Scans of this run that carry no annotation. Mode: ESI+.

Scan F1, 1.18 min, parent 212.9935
97.994=1650 99.988=696 106.998=3206 107.996=791 108.998=573 110.945=491 116.008=1378 135.055=368 137.001=10000 138.001=2032 138.060=546 146.007=4966 147.004=587 176.008=4407

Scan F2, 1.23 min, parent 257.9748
104.022=431 119.936=439 134.955=4263 135.955=547 173.011=439 177.114=448 178.946=10000 179.964=1227 180.944=597 196.958=1725 207.179=481 219.127=572 237.224=580 256.261=738

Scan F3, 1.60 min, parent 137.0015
66.881=504 89.981=641 97.995=7529 98.056=515 98.994=663 100.004=572 106.999=10000 107.998=1236 108.991=629 109.008=526 110.008=515 116.005=4221 120.004=675 126.011=526

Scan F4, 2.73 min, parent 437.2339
140.917=828 170.910=966 175.069=848 178.092=887 193.012=789 201.096=809 210.968=1124 360.902=947 361.046=908 371.075=966 375.840=1065 420.203=809 434.287=1006 437.233=10000

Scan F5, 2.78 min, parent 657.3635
237.110=597 261.052=489 267.171=554 301.187=608 312.104=532 359.128=478 534.078=565 572.176=554 575.985=891 577.137=771 579.602=619 606.997=576 655.322=869 657.364=10000

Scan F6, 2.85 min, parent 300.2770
156.094=770 157.068=787 162.969=853 166.044=770 180.071=770 180.108=803 194.936=770 210.157=836 213.054=853 225.068=1115 259.018=836 294.066=787 298.128=1016 300.277=10000

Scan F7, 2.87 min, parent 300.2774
123.115=232 137.058=258 140.143=396 162.973=258 209.152=355 223.096=551 223.133=245 225.116=229 241.138=258 251.196=248 275.200=219 297.184=226 298.076=293 300.278=10000

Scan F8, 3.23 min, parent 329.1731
128.059=812 133.002=842 140.075=842 147.119=812 163.042=827 214.072=963 231.145=1263 251.126=10000 252.131=2781 284.159=933 290.741=842 291.078=857 327.164=1098 329.173=1008

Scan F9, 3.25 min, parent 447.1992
123.040=1092 199.075=1135 200.087=1466 249.085=991 255.080=920 265.141=4438 266.145=1466 269.135=10000 270.138=1681 289.108=1193 301.138=1092 384.215=963 401.151=1092 447.202=1882

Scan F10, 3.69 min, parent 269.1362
98.977=993 101.005=871 106.080=889 142.134=1046 147.008=819 147.052=1255 152.114=801 186.005=871 199.117=975 207.101=923 216.121=941 226.916=1080 244.873=819 269.136=10000

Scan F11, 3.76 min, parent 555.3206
181.052=1643 199.061=1857 211.065=10000 229.075=8184 230.077=1099 247.086=2358 279.126=8633 280.131=1388 297.136=5483 298.140=1611 315.147=2401 316.154=1110 383.169=1078 451.240=1334

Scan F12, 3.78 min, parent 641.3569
110.975=2018 197.048=2264 211.063=10000 212.068=2444 229.073=7241 237.085=2018 239.058=2871 271.083=2556 279.125=3027 283.087=3879 297.137=3901 365.157=2399 451.247=3071 641.352=3923

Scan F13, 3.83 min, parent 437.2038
165.052=5786 166.060=1554 195.103=1495 247.094=1572 261.148=3611 262.153=1884 277.102=1631 319.150=3010 375.207=2194 403.210=4680 420.252=1805 435.191=2291 435.245=2991 437.199=10000

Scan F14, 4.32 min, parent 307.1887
121.026=1044 139.110=804 147.076=1686 207.099=4268 219.135=847 246.122=924 247.130=10000 248.133=1292 249.185=1121 266.209=1155 290.186=829 305.158=1659 305.207=2087 307.190=5869

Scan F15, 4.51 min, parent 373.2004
157.068=516 171.085=525 187.114=535 195.108=478 227.107=898 252.085=516 275.199=717 278.338=535 293.208=10000 294.212=1710 295.186=831 295.212=717 309.180=668 373.197=1232

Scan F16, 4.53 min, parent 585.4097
159.122=992 205.087=917 243.104=861 290.191=899 295.154=1423 309.168=861 310.173=1217 315.189=10000 316.194=1461 330.223=861 353.208=861 356.177=936 413.081=861 452.150=899

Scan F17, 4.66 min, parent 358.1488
143.106=433 155.086=509 186.033=3379 191.141=898 244.082=1137 247.164=553 279.130=534 281.173=3259 282.178=666 315.154=678 325.173=377 328.134=389 341.242=421 358.149=10000

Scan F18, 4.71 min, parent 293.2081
119.083=1191 143.089=1644 160.134=1664 193.084=1455 207.135=1323 211.069=1550 253.142=1644 255.177=1871 273.187=2646 273.215=1210 274.197=1229 291.145=1248 291.191=7637 293.210=10000

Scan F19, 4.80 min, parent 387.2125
135.085=700 149.016=660 177.026=834 193.087=700 194.128=848 214.142=660 235.133=834 283.069=687 291.216=646 296.131=754 309.204=10000 310.201=1858 341.209=714 385.236=915

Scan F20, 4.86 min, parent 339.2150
121.103=1015 149.094=1642 153.090=959 176.112=959 207.100=10000 207.134=1015 253.081=1162 259.167=1587 261.182=1403 291.193=3745 292.191=1587 337.192=1458 337.234=2177 339.211=2214

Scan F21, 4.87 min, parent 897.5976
211.065=4226 229.073=3208 239.096=2329 257.106=4253 307.158=9385 308.159=2413 325.169=8301 326.170=1730 343.179=4143 411.206=1995 479.266=1617 507.301=1855 611.383=10000 612.386=4058

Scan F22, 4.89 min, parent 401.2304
175.073=2347 205.081=6509 207.099=2469 211.065=3899 219.100=4204 229.120=3062 259.131=4592 317.135=3633 318.136=3530 325.172=2490 331.188=2347 355.188=7676 383.217=2510 401.232=10000

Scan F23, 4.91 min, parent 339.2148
149.094=1851 165.087=425 166.092=299 207.100=10000 208.103=866 211.065=352 213.109=866 263.161=410 271.167=303 291.194=2418 292.194=555 309.203=318 325.174=314 339.213=2130

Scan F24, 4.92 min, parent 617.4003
103.986=507 145.024=837 187.074=470 188.080=970 215.054=551 229.077=617 258.118=507 307.159=573 313.174=1154 331.185=10000 332.188=2380 333.194=904 347.173=573 377.249=544

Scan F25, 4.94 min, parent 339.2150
95.862=335 121.068=347 141.033=341 149.095=748 189.215=365 207.099=10000 208.101=419 209.105=568 211.065=610 263.159=419 272.742=323 291.193=1997 292.180=424 339.213=2351

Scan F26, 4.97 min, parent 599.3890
149.094=1895 150.098=324 166.097=350 195.097=266 207.098=803 208.102=298 209.103=350 309.203=9287 310.207=10000 311.210=1229 312.211=269 313.174=2117 314.176=707 317.205=301

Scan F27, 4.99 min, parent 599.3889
149.093=1125 150.097=343 207.098=3193 208.103=1184 209.100=577 229.083=352 291.195=674 292.187=347 309.203=10000 310.207=7939 311.210=1523 312.206=339 313.175=3406 314.175=305

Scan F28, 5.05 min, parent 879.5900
231.102=1620 307.159=10000 308.159=2477 313.176=4756 325.168=9570 326.173=2303 343.182=2314 367.195=2546 463.286=2222 479.265=3970 575.362=2859 576.368=2466 593.374=5996 594.372=3425

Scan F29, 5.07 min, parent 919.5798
211.060=1910 229.081=2472 251.092=1891 307.159=1985 313.171=1704 325.170=1854 331.186=2173 347.161=2585 349.170=3147 405.157=2454 501.248=2117 633.365=10000 634.371=2754 639.382=4551

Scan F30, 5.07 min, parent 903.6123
217.080=1429 229.080=3313 230.081=621 307.156=614 308.163=641 313.176=2874 314.176=547 325.167=587 326.172=636 331.186=10000 332.188=1404 333.186=775 617.400=4819 618.403=1451

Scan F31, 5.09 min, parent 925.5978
229.084=3823 313.173=2479 325.169=1891 331.184=1449 353.164=1387 357.146=1512 371.158=1471 408.177=1323 639.381=10000 640.388=4749 643.386=1576 789.986=1366 922.003=7480 923.017=3088

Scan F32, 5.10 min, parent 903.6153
211.064=1425 229.081=3027 230.079=973 307.153=1178 309.159=945 311.150=891 313.175=3862 325.168=1014 326.172=1096 331.186=10000 332.187=1041 481.281=1561 617.396=4670 618.395=1383

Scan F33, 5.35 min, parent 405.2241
179.067=1174 205.084=10000 206.086=1174 207.092=1339 211.068=1871 247.130=2000 259.134=1761 309.203=1761 315.152=1211 347.171=1119 369.203=1597 396.188=1083 403.243=1707 405.229=1707

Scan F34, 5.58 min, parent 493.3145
147.977=660 165.009=646 188.073=717 193.053=746 201.113=617 213.100=660 221.049=660 248.079=660 287.152=603 383.194=631 448.189=674 459.266=617 489.781=603 493.315=10000

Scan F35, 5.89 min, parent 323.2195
101.071=758 121.098=850 158.086=758 177.125=2588 181.084=1385 192.876=837 207.101=5503 208.100=1177 265.212=771 303.218=1202 306.211=771 321.174=1281 321.240=10000 323.218=2432

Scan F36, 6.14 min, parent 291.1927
117.072=1002 144.105=832 145.103=968 160.136=1528 197.028=866 202.045=832 220.938=1205 221.120=968 225.079=951 273.213=1851 277.212=2615 288.302=1273 289.127=1494 291.192=10000

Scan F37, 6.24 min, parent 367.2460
107.016=1166 135.055=979 149.093=3208 177.127=1562 206.998=1188 221.087=1042 235.130=10000 239.126=1625 241.147=1750 319.161=1083 319.223=2959 339.212=1042 365.305=1250 367.247=3042

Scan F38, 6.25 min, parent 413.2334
149.092=1376 160.118=1064 194.125=991 199.154=917 233.118=1211 284.108=1248 314.047=899 319.222=1101 320.278=917 335.197=917 336.107=972 337.235=10000 338.236=1174 413.227=1670

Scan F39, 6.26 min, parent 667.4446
193.089=1904 239.096=5591 240.100=2527 257.106=3933 271.124=1946 275.112=2732 335.189=8843 351.245=1573 353.199=10000 354.198=2773 371.206=5674 372.216=2671 439.238=3997 535.329=3582

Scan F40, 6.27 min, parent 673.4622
173.052=732 215.101=970 216.109=604 232.903=595 233.115=549 245.114=814 335.183=595 337.233=549 339.172=704 341.205=1098 344.233=512 359.216=10000 360.218=1290 671.275=531

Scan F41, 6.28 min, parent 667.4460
239.095=10000 240.096=1599 257.106=8252 258.107=1260 275.115=2498 285.138=1505 335.189=7617 336.190=2053 351.250=1866 353.200=9673 354.204=2462 371.210=3408 439.238=4224 535.331=1774

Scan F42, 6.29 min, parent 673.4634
159.075=853 173.052=1853 191.067=3640 216.113=2164 245.113=1229 257.115=1229 283.124=901 299.165=934 337.235=1229 341.205=1918 359.216=10000 360.223=2935 363.248=918 381.190=836

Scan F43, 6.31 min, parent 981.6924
239.094=8428 240.100=1571 257.106=7896 275.116=2607 335.187=7231 353.199=8950 359.215=3789 371.209=4207 439.236=1729 535.330=4841 536.332=1758 667.443=10000 668.448=5620 669.453=1802

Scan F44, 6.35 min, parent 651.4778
215.907=242 235.131=4548 236.134=1212 257.106=256 319.221=337 335.192=327 336.189=502 337.235=10000 338.237=2720 341.209=350 353.199=628 354.202=269 371.210=238 535.335=359

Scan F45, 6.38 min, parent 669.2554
211.064=3110 229.075=2666 335.188=3416 351.188=1263 353.202=2097 354.207=1292 359.215=2820 553.243=1625 554.248=1361 565.237=1306 567.225=2861 568.221=1389 582.242=2791 669.257=10000

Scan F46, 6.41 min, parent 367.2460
166.096=210 177.125=858 207.100=10000 208.103=509 209.115=468 211.063=277 213.116=341 319.225=1622 320.224=282 321.236=307 335.183=285 337.232=413 365.227=346 367.243=1437

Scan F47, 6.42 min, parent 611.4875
151.035=2035 155.110=1495 177.124=1165 279.235=2678 295.148=1443 295.186=6401 296.189=1096 297.241=2522 301.139=1339 315.258=1044 319.222=974 337.234=10000 338.236=3479 611.484=6245

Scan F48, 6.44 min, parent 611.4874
71.028=1067 151.040=892 177.121=1130 188.972=988 203.082=812 279.230=1863 295.187=5381 295.223=1259 296.192=1625 300.278=844 319.168=1099 319.226=860 337.232=10000 611.484=1895

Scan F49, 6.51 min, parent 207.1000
103.029=1932 105.026=1932 130.046=1912 142.064=1932 157.017=3992 159.096=3320 164.113=2898 167.037=1807 168.099=3635 177.105=4937 181.052=3909 186.109=10000 195.114=3950 197.048=2668

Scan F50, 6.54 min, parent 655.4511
186.901=470 207.099=5864 208.102=2079 209.103=615 319.219=559 337.234=10000 338.237=5083 339.240=1050 341.207=4131 342.210=1084 343.209=518 345.209=428 359.217=587 363.250=711

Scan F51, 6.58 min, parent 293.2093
158.964=403 160.133=1089 213.048=276 213.115=351 232.032=374 253.005=328 272.184=282 273.220=484 279.237=397 291.091=288 291.134=276 291.156=467 291.192=1279 293.208=10000

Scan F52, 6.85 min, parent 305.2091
151.146=333 163.110=299 187.138=388 191.175=306 199.154=395 204.893=320 219.168=333 238.165=360 241.132=306 264.144=428 302.770=347 303.142=354 303.193=456 305.209=10000

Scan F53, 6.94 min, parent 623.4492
149.093=351 167.099=344 177.121=351 216.065=351 221.116=6924 222.118=558 305.207=487 306.222=358 321.187=415 322.241=551 323.219=10000 324.222=1610 325.226=630 620.467=351

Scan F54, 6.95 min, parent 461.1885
135.059=712 136.969=640 180.113=770 249.073=610 311.008=683 345.128=742 355.167=683 356.117=10000 357.125=4114 359.133=640 385.261=625 434.916=668 459.265=683 461.183=1584

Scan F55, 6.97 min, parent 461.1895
356.117=10000 357.121=3601 358.117=1169 359.111=220 461.185=966

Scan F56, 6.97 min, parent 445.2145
242.112=414 243.933=367 249.086=367 250.038=433 269.184=621 340.143=10000 341.091=405 341.149=4468 342.149=1449 357.187=376 385.206=386 443.340=668 443.386=405 445.216=894

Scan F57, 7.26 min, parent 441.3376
157.098=813 239.109=889 265.073=813 295.039=889 309.893=908 310.906=832 340.099=832 340.145=10000 341.153=1342 357.149=813 407.343=832 438.769=1058 439.310=832 441.333=927

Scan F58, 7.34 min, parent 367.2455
193.125=864 217.017=864 235.132=10000 236.131=1254 274.118=881 319.222=2085 324.301=932 333.007=881 343.186=949 347.257=1831 352.330=898 365.142=2152 365.265=1627 367.244=2034

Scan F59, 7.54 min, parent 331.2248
107.084=548 141.163=575 173.118=562 217.193=709 225.190=722 235.204=562 241.051=641 250.152=535 260.942=588 307.166=641 328.233=548 329.119=775 329.305=588 331.223=10000

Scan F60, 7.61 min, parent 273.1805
103.078=615 130.963=629 154.136=629 162.882=642 195.100=629 212.209=1816 229.215=1571 229.248=629 230.220=4548 231.221=724 243.247=697 247.229=1407 248.233=806 273.180=10000

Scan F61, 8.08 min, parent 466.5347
198.085=769 201.079=577 214.019=632 243.943=673 299.189=824 303.109=838 351.195=659 351.263=934 370.185=618 391.056=783 448.240=865 463.759=769 464.102=604 466.532=10000

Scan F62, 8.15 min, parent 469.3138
217.835=242 221.152=363 226.949=262 231.108=292 291.199=267 298.175=247 336.943=252 375.195=247 395.221=237 449.728=237 457.316=227 466.535=3499 467.535=1542 469.312=10000

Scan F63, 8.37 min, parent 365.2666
71.878=1127 149.093=3320 192.032=1045 222.160=3115 226.945=1271 237.144=2213 251.162=2295 263.163=1700 264.172=1086 279.229=1066 291.193=1147 299.192=1516 363.252=1353 365.264=10000

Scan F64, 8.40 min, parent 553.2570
183.101=609 235.131=639 278.889=792 317.240=624 340.353=715 384.188=624 419.185=1096 437.814=609 439.143=563 469.217=609 508.264=578 546.450=715 551.365=563 553.254=10000

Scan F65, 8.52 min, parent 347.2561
165.017=460 235.127=358 268.849=368 295.217=491 296.128=562 305.206=368 315.171=491 318.199=399 330.140=491 330.180=460 345.169=777 345.214=419 345.349=511 347.256=10000

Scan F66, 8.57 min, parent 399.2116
107.088=306 109.049=270 131.083=276 199.067=270 244.083=342 268.303=312 304.337=324 309.042=312 330.248=282 338.703=312 348.184=342 359.093=276 362.113=282 399.212=10000

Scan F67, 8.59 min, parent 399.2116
121.107=415 133.034=415 142.127=398 262.916=390 319.235=481 328.320=398 357.026=381 357.673=497 364.355=398 380.192=688 388.714=406 397.289=423 397.344=381 399.212=10000

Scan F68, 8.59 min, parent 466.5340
112.039=695 126.969=743 155.056=774 180.779=790 183.861=758 219.033=743 242.283=806 260.926=663 265.961=584 364.240=758 379.083=711 442.963=616 451.705=648 466.534=10000

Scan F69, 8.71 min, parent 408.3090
192.147=1085 206.150=4360 221.175=6514 222.179=2349 236.163=2776 248.163=1602 250.177=10000 251.177=1423 266.175=3008 356.176=1780 362.298=1494 370.172=1068 374.205=1085 406.291=2812

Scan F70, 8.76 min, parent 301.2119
123.115=864 137.137=829 152.157=970 162.050=1111 164.154=793 171.139=900 219.985=793 239.235=1182 240.239=2715 257.247=4392 258.250=7568 258.287=952 259.255=1781 301.211=10000

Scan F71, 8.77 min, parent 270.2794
125.092=255 139.149=266 142.878=210 159.959=244 192.186=204 197.869=210 236.213=215 237.217=255 255.184=306 263.724=312 268.294=232 270.280=10000

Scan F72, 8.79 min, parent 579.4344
141.170=346 233.115=326 239.235=453 299.186=340 301.210=10000 302.215=2263 303.215=479 334.088=726 404.270=366 418.119=340 461.776=340 576.353=1138 577.425=340 579.433=6899

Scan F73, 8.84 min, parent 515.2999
110.108=996 147.117=939 151.151=1035 165.050=1092 201.187=1149 221.230=1514 239.158=958 239.236=10000 240.238=1897 257.245=4348 259.251=1053 268.274=900 275.253=881 515.301=4099

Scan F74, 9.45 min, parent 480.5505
156.947=558 162.988=437 225.135=530 226.948=419 245.037=428 281.897=465 430.345=428 437.301=437 439.312=1302 440.305=754 455.718=446 477.429=419 478.809=475 480.547=10000

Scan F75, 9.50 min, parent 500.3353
226.952=7236 243.107=858 320.864=983 359.221=879 362.926=2532 370.333=1527 371.165=900 387.295=900 399.296=1841 463.180=941 477.679=941 480.130=858 497.352=1067 500.334=10000

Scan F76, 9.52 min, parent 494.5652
226.957=517 249.114=285 284.178=309 288.922=719 351.075=309 360.252=303 451.322=464 451.786=303 453.335=410 460.289=315 470.261=297 491.297=386 492.550=446 494.565=10000

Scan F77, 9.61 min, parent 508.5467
102.104=903 184.896=1064 216.920=763 257.274=1004 279.235=763 282.312=763 285.293=864 331.005=803 354.373=864 371.892=903 417.271=1004 503.878=944 506.553=823 508.544=10000

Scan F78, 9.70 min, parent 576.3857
188.100=1360 207.095=1131 226.951=1004 235.137=1194 277.177=928 292.743=750 388.298=712 460.772=737 565.390=775 573.376=801 573.407=1346 573.489=712 573.920=889 576.384=10000

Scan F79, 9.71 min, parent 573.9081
221.129=8794 226.949=6894 232.129=7582 242.931=10000 251.125=6723 282.885=6723 319.146=7412 357.146=7929 363.265=7412 389.857=8617 408.230=7241 419.260=7241 539.846=6894 570.895=8277

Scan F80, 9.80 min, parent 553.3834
221.121=1025 231.096=1111 235.132=1132 249.161=1004 386.180=1004 420.879=1196 439.018=1089 488.267=1068 535.361=1025 549.655=1025 550.454=1047 550.617=2350 551.346=1794 553.379=10000

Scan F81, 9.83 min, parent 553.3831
152.114=684 177.116=714 249.139=836 307.246=790 324.315=714 352.890=760 399.277=821 443.315=973 508.538=1079 550.627=973 550.898=729 551.323=1656 551.622=1110 553.378=10000

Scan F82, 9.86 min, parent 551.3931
221.114=8888 296.339=8888 330.226=10000 413.223=7776 493.584=8332 508.539=10000 516.585=7590 520.332=9259 524.973=7220 525.338=7590 534.316=7220 537.435=7405 543.881=7220 549.837=8146

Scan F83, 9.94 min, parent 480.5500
88.921=339 226.961=339 229.212=391 233.091=261 256.301=554 298.106=261 329.727=261 365.323=306 436.328=267 441.332=1343 441.399=313 442.333=756 447.073=261 480.549=10000

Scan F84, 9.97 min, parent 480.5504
174.959=277 199.125=337 228.267=304 251.128=363 284.339=403 315.124=323 329.236=317 436.325=290 439.356=310 441.337=627 458.225=304 463.423=601 478.304=297 480.548=10000

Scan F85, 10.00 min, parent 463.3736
107.967=4607 139.008=4607 172.132=5688 202.895=3530 226.955=4707 257.964=4707 327.779=4412 337.140=5195 339.182=5884 423.324=5586 424.320=3530 461.333=10000 461.412=3235 463.375=6567

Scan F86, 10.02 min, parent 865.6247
158.964=1582 226.953=3672 356.936=1035 362.936=1136 416.863=933 430.934=933 441.352=1866 498.900=1460 592.823=1542 660.796=994 828.788=974 862.754=1116 863.695=1501 865.623=10000

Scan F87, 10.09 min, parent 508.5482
145.069=285 209.075=285 226.953=647 254.282=285 256.259=914 270.308=309 284.294=499 306.896=445 354.289=285 444.803=279 489.809=297 491.433=291 505.305=297 508.547=10000

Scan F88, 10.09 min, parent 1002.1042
158.962=735 226.953=2532 243.933=883 320.876=719 388.870=719 437.193=735 494.562=10000 495.299=784 495.567=5718 496.568=1765 523.291=784 524.827=768 699.393=719 796.834=866

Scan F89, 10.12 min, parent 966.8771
361.204=200 492.537=295 494.455=208 494.566=10000 495.298=2389 495.569=4080 496.300=936 496.573=728 702.729=200

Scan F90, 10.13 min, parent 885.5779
158.961=764 362.928=1095 410.469=1066 413.264=6108 414.263=1023 430.910=1196 494.564=9800 495.298=10000 495.569=6943 496.299=3169 496.569=1772 497.299=1225 585.416=908 885.569=1095

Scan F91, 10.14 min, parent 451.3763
120.971=845 226.775=525 236.920=627 239.148=569 317.896=671 323.219=598 334.817=569 351.195=583 408.177=656 413.267=1021 414.263=991 449.212=583 449.363=977 451.375=10000

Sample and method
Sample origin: Cyanobacteria
Instrument: maXis
Study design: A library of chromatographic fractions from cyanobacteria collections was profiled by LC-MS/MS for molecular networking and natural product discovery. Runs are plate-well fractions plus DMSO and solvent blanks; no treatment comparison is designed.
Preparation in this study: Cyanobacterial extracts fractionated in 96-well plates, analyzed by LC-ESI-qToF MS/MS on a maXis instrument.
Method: LC-ESI-qToF MS/MS, maXis
Study: Cyanobacteria
MassIVE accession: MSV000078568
